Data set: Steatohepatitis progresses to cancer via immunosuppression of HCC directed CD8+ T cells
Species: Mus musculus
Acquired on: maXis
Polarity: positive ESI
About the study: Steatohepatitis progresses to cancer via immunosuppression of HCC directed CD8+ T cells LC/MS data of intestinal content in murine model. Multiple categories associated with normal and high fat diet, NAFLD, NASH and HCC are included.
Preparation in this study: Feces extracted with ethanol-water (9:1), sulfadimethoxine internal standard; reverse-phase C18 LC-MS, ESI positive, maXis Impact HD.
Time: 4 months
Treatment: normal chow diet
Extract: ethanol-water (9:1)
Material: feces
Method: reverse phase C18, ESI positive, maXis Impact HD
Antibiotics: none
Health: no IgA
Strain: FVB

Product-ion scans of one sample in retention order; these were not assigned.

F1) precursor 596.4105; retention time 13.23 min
596.412:100 593.495:50 512.323:21 348.160:17 334.140:15 204.103:66 195.065:40 178.061:20 177.053:62 142.935:28

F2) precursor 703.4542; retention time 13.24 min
703.456:100 701.570:11 701.507:11 700.533:6 700.487:7 700.237:6 378.286:7 177.136:6 117.089:9 101.069:8

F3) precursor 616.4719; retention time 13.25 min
616.474:100 614.286:7 377.205:7 348.164:9 337.168:13 217.146:15 216.138:28 204.108:8 202.120:8 201.117:16

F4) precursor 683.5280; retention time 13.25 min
683.524:100 681.531:13 681.489:8 680.492:21 680.445:7 489.182:6 403.178:6 376.275:6 271.183:8 232.133:8

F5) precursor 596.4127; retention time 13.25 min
596.409:99 594.444:28 593.593:24 593.481:77 399.392:37 348.163:23 286.222:22 204.103:88 195.065:100 177.054:89

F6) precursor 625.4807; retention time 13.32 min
625.480:100 623.539:27 623.468:92 623.041:16 622.432:27 611.509:18 355.064:18 317.210:42 267.173:19 157.103:16

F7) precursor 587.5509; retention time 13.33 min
587.550:100 585.494:11 585.404:4 584.495:11 574.428:15 352.744:3 316.215:4 294.147:4 202.121:3 135.082:5

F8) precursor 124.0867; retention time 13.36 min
124.226:1 124.087:100 124.038:8 123.090:29

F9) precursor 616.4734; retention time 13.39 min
616.471:100 614.534:14 614.462:13 613.467:13 555.517:10 554.526:24 217.144:26 216.138:37 201.117:17 137.112:9

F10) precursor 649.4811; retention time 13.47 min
649.477:100 647.492:12 647.443:7 646.515:11 646.472:9 645.693:5 632.505:7 468.365:5 310.148:5 204.109:5

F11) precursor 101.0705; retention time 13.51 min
101.070:100 101.050:19 100.687:6 100.507:9 100.113:16

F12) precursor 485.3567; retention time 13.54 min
485.357:100 482.392:4 431.383:5 430.377:6 411.312:4 216.976:4 209.156:4 161.060:6 119.009:18 104.992:10

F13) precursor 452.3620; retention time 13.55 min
452.364:100 450.744:3 449.356:5 449.262:5 444.082:4 398.325:6 187.035:3 175.033:6 155.005:8

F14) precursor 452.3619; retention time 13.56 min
452.356:100 450.356:16 407.997:5 338.873:7 338.232:5 223.093:7 187.031:7

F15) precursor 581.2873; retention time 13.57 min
581.286:28 578.450:13 578.358:8 454.368:10 453.367:34 452.362:100 341.373:8 295.297:14 221.112:8 155.112:8

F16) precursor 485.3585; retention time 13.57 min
485.358:100 483.232:10 466.434:7 430.359:8 271.180:8 249.073:7 213.099:7 209.133:8 155.988:7 119.009:30

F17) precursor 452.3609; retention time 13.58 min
452.357:100 383.322:8 369.204:7 309.199:9 277.075:8 218.159:16 216.924:9 187.035:8 184.044:14 169.036:7

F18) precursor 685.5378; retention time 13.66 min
685.533:100 683.521:17 669.496:9 617.672:6 586.454:6 486.360:6 312.234:6 263.162:14 257.204:6 223.122:6

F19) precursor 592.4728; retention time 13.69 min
592.472:82 590.473:100 590.405:5 589.544:5 589.390:5 577.453:8 576.439:17 563.428:6 548.413:12 385.205:5

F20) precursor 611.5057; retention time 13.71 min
611.497:100 609.669:4 609.488:23 609.431:14 608.663:6 608.414:13 520.571:4 472.385:4 263.162:5 252.235:4

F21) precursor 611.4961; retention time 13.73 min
611.499:100 609.492:26 609.426:16 609.353:7 608.670:5 608.421:14 574.412:6 330.257:5 282.317:13 166.128:4

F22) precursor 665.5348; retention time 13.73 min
665.533:100 663.521:10 663.102:6 662.477:13 662.433:6 483.002:6 335.257:6 248.128:9 164.946:6 164.916:5

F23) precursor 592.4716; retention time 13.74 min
592.472:100 590.470:64 590.414:13 590.247:6 589.553:10 589.460:9 577.445:9 576.441:29 309.144:6 164.919:6

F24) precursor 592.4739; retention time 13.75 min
592.468:95 590.471:100 589.470:12 589.388:12 578.457:10 577.440:16 576.440:32 548.406:12 348.253:9 142.939:17

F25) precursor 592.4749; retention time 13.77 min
592.471:81 590.477:100 589.556:11 589.461:10 577.441:15 576.443:27 548.418:7 348.253:7 217.149:7 202.125:6

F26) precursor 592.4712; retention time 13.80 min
592.468:100 590.468:45 590.296:7 578.435:6 577.458:7 576.441:32 549.407:6 548.406:6 348.252:5 217.147:10

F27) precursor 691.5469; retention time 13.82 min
691.549:100 689.696:4 689.578:4 688.553:10 687.548:4 415.282:5 361.273:3 330.861:2 101.072:3 95.087:3

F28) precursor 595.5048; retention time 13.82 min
595.503:79 593.662:6 593.476:71 592.473:100 577.451:29 576.445:8 548.419:12 202.125:25 188.108:6 142.940:10

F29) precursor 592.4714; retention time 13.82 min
592.471:100 590.476:28 589.478:6 577.442:17 576.436:47 549.413:9 406.244:7 349.254:5 164.916:6 142.936:8

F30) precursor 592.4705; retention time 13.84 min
592.471:100 590.476:24 578.460:7 577.445:8 576.433:39 572.516:3 549.417:4 548.418:6 202.124:6 188.112:3

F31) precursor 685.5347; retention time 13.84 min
685.538:100 683.515:18 682.505:9 584.926:5 560.500:6 377.263:7 375.253:8 263.170:7 247.227:5 159.101:5

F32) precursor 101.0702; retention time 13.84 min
101.071:100 100.107:12

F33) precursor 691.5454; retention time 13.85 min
691.546:100 689.616:2 689.439:2 688.544:3 687.539:1 620.429:1 560.506:1 416.298:1 415.285:4 354.263:1

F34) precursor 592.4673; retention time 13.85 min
592.469:100 590.472:23 589.567:4 577.446:13 576.438:40 548.406:8 511.287:4 217.148:4 216.137:4 202.122:7

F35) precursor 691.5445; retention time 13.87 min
691.546:100 688.563:7 646.346:1 495.424:1 457.821:1 415.275:3 354.261:1 353.263:2 243.820:2 215.148:1

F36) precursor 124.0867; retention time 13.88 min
124.086:100 107.063:3

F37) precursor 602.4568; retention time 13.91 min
602.457:100 599.517:9 572.407:8 544.374:8 446.264:10 404.215:7 348.194:5 323.155:5 322.143:16 321.134:14

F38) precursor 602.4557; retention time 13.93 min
602.457:100 599.452:12 586.415:7 502.324:7 475.307:7 460.292:7 348.192:7 322.136:10 321.140:14 278.123:7

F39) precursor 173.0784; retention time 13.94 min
173.078:100 173.041:10 172.102:16 172.075:11

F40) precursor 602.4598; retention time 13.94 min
602.459:100 599.503:11 587.424:8 544.377:6 516.341:11 474.297:7 446.263:7 432.284:6 376.187:6 321.138:12

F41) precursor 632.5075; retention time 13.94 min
632.510:36 630.516:17 629.500:24 416.362:15 415.356:17 216.139:100 202.119:21 201.114:30 188.110:17 151.071:19

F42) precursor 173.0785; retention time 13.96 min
173.079:100 145.076:14 130.066:23 101.067:14

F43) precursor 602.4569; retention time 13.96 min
602.459:100 600.521:7 570.160:6 544.374:6 516.339:10 322.141:10 321.134:13 306.147:7 267.101:7 188.105:9

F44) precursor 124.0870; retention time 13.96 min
124.086:100 124.064:5 124.039:10 123.989:5 123.963:10 123.092:21

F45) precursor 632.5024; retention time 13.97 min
632.501:80 630.511:18 629.505:17 629.421:12 415.357:21 217.144:40 216.139:100 202.119:12 201.114:37 151.074:15

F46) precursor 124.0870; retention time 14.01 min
124.087:100 124.059:8 124.038:11 123.961:9 123.089:17

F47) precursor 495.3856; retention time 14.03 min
495.382:100 492.310:6 330.808:6 327.874:8 269.280:6 239.979:7 232.133:6 190.024:8 189.006:7 162.995:7

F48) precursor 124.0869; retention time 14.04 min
124.087:100 124.060:3 124.036:5 123.963:2 123.093:22

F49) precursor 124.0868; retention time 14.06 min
124.086:100 82.065:5

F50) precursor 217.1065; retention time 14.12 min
217.106:100 215.257:6 215.086:13 202.068:12 174.957:8 173.991:12 119.978:10 90.976:11 80.947:40

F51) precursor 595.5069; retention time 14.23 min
595.511:100 593.471:8 592.516:14 592.474:43 574.894:9 554.238:9 469.382:8 188.113:8 158.970:8 142.938:12

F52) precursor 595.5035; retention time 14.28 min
595.508:100 593.593:6 593.452:11 592.470:30 577.449:14 430.907:7 426.943:6 316.023:7 226.955:6 164.923:17

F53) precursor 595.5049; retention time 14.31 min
595.505:100 593.920:15 593.469:24 593.405:18 592.482:28 581.556:11 552.265:8 299.274:10 226.950:9 164.917:14

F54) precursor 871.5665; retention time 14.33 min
871.569:100 785.361:6 595.291:6 594.281:12 593.268:32 592.273:18 534.253:9 533.256:24 461.240:6 210.934:7

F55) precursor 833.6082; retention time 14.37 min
833.603:100 831.590:6 810.930:6 809.909:5 778.846:5 758.482:5 732.496:5 498.921:7 347.263:5 273.011:5

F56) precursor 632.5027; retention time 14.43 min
632.505:100 629.508:3 617.474:6 616.473:14 366.208:7 349.178:5 338.173:6 324.166:3 306.149:3 202.124:4

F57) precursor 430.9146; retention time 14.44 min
329.841:8 296.995:20 296.829:18 230.977:9 226.952:100 220.144:8 177.191:11 161.016:9 151.109:10 149.127:8

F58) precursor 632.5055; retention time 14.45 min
632.504:100 629.529:3 617.471:8 616.476:18 366.214:6 353.199:4 350.178:3 322.151:3 202.123:9 151.079:3

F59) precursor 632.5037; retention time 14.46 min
632.502:100 617.477:8 616.471:16 588.438:4 350.179:3 349.180:3 338.175:5 216.138:3 202.123:2 151.076:5

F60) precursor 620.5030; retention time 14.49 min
620.502:100 617.410:9 605.482:16 604.471:58 603.452:10 599.524:8 576.438:10 217.145:10 214.127:11 171.055:8
